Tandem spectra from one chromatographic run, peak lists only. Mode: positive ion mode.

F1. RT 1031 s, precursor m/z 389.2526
big peaks: 389.251. mid-size peaks: 251.961, 266.996, 356.068. small peaks: 73.052, 74.051, 189.088, 267.997, 281.057, 289.122, 353.166, 369.182, 371.144, 371.282.

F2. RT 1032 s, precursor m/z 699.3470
big peaks: 263.138, 360.186. mid-size peaks: 217.125, 264.143, 361.186, 367.156, 373.158, 381.157, 429.210, 699.343. small peaks: 70.067, 166.080, 314.192, 342.166, 342.184, 361.217, 557.203, 586.757, 686.297.

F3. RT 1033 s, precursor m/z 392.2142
big peaks: 392.216. mid-size peaks: 149.022, 150.025. small peaks: 72.091, 122.033, 293.216.

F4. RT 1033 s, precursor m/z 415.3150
big peaks: 240.158, 257.186, 361.281, 397.305, 415.312. mid-size peaks: 70.070, 72.082, 145.062, 157.060, 160.129, 222.144, 239.175, 239.184, 255.175, 263.196, 272.201, 326.248, 343.277, 344.245, 362.258, 379.299. small peaks: 105.066.

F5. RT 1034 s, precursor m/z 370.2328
big peaks: 70.068, 86.098, 160.132, 183.113, 183.153. mid-size peaks: 72.083, 154.158, 197.134, 211.139, 273.207, 273.222, 352.193. small peaks: 69.070, 84.042, 84.083, 84.961, 98.095, 133.105, 182.117, 257.189, 317.218.

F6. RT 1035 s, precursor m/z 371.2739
big peaks: 266.999. mid-size peaks: 73.049, 129.058, 222.934, 248.991, 250.965, 265.022, 281.048, 355.069. small peaks: 57.073, 70.069, 133.010, 147.067, 149.045, 178.963, 191.000, 206.996, 207.034, 268.979, 273.235, 280.960, 285.009.

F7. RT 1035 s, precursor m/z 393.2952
big peaks: 135.118, 163.085, 227.186, 247.120, 277.216. mid-size peaks: 149.025, 153.126, 171.100. small peaks: 57.071.

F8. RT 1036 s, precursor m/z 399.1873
big peaks: 252.119, 399.184. mid-size peaks: 327.233, 381.307. small peaks: 77.040, 363.292.

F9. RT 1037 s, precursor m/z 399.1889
big peaks: 265.052, 363.300. mid-size peaks: 72.083, 137.098, 252.108, 269.219, 363.288, 364.259.

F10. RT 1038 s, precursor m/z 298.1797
big peaks: 184.113, 298.177. mid-size peaks: 168.072, 282.052. small peaks: 73.044, 73.052, 115.047, 128.063, 169.088, 177.995, 179.994, 182.088, 192.006, 206.011, 214.137, 248.983, 249.986, 266.018, 266.026, 281.048.

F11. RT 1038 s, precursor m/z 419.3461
big peaks: 149.022, 198.155, 216.166. mid-size peaks: 62.064, 71.085, 85.104, 149.005, 196.127, 196.143, 199.131, 238.178, 273.032, 338.276, 373.067, 383.147, 401.230. small peaks: 65.044, 121.036, 185.113.

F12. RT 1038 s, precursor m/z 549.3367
big peaks: 549.333. mid-size peaks: 234.151. small peaks: 86.098, 375.241.

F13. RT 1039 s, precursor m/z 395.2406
big peaks: 395.244. small peaks: 175.077, 194.079, 207.106, 341.267, 377.278.

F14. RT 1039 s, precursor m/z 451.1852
big peaks: 451.189. mid-size peaks: 361.167. small peaks: 169.104, 189.057, 279.078, 287.077, 317.121, 345.127, 393.137, 405.183.

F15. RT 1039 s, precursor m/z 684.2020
big peaks: 341.018, 355.058, 429.085, 684.202. mid-size peaks: 147.064, 207.030, 341.033, 355.079, 429.115, 638.217. small peaks: 73.050, 281.052.

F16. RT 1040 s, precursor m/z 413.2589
big peaks: 413.255. small peaks: 130.082, 202.083, 255.172, 367.177.

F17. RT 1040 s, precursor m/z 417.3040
big peaks: 313.090, 399.270, 399.319, 417.308. mid-size peaks: 93.067, 97.102, 229.173, 363.310, 399.167, 399.307. small peaks: 81.069.

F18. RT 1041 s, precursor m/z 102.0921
big peaks: 58.067. mid-size peaks: 56.967, 60.985, 72.075, 74.099. small peaks: 60.994, 72.082.

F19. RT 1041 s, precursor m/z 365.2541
big peaks: 77.040, 119.085, 147.111, 169.096. mid-size peaks: 67.054, 97.069, 113.097, 161.101.

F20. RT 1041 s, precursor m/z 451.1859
big peaks: 451.184. mid-size peaks: 433.173. small peaks: 179.084, 206.120, 218.079, 291.104, 315.195, 377.158, 405.173, 433.150, 433.194.

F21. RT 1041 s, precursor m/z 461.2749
big peaks: 461.276. mid-size peaks: 70.067, 86.098, 120.079, 143.114, 160.139, 205.105, 217.132, 245.130, 302.149, 364.219, 374.207, 443.274. small peaks: 72.086, 145.073, 157.097, 160.129, 171.116, 177.098, 197.073, 217.116, 374.222.

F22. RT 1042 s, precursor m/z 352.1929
big peaks: 86.098, 234.151, 235.154, 290.215. mid-size peaks: 87.107, 307.197. small peaks: 119.086, 186.097.

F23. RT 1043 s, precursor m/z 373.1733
big peaks: 268.994, 283.045, 357.067. mid-size peaks: 72.082, 73.048, 135.115, 189.052, 250.978, 252.967, 267.004, 267.995, 268.010, 270.982, 301.150. small peaks: 57.076, 74.047, 180.964, 192.990, 215.149, 251.965, 267.029, 302.133.

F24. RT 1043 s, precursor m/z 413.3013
big peaks: 352.115, 395.292. mid-size peaks: 243.157, 255.167, 261.183, 377.259, 377.290, 393.158, 395.254.

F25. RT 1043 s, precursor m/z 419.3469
big peaks: 149.026, 238.177. mid-size peaks: 57.072, 62.064, 71.088, 85.103, 216.161, 256.183, 320.250, 401.175. small peaks: 70.064, 72.083, 167.075, 256.100, 261.071, 320.267.

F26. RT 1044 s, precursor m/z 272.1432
big peaks: 272.141. mid-size peaks: 243.102, 256.108. small peaks: 107.050, 128.058, 139.054, 163.075, 166.066, 167.072, 178.061, 202.076, 203.081, 215.082, 226.090, 228.085, 229.085, 241.089, 242.071, 242.097, 244.115, 254.100, 270.121.

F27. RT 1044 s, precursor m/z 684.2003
big peaks: 207.035, 341.021, 429.089. mid-size peaks: 266.997, 341.000, 355.064, 429.122, 474.992. small peaks: 221.094, 295.101, 413.096.

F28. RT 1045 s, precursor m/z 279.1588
big peaks: 149.022. mid-size peaks: 201.046. small peaks: 57.074, 65.040, 77.043, 93.034, 121.029, 154.067, 171.037, 173.050.

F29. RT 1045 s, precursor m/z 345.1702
big peaks: 345.169. mid-size peaks: 95.087, 155.107, 186.091. small peaks: 79.058, 81.069, 121.068, 123.080, 123.110, 128.063, 130.066, 135.085, 140.082, 152.103, 158.105, 161.102, 176.104, 181.116, 291.210.

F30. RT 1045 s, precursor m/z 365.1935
big peaks: 365.196. mid-size peaks: 233.129, 319.152. small peaks: 279.164.

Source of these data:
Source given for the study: vinegar
Acquired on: Agilent 5977B,  TripleTOF5600
Sample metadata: material: commercial vinegar
Title: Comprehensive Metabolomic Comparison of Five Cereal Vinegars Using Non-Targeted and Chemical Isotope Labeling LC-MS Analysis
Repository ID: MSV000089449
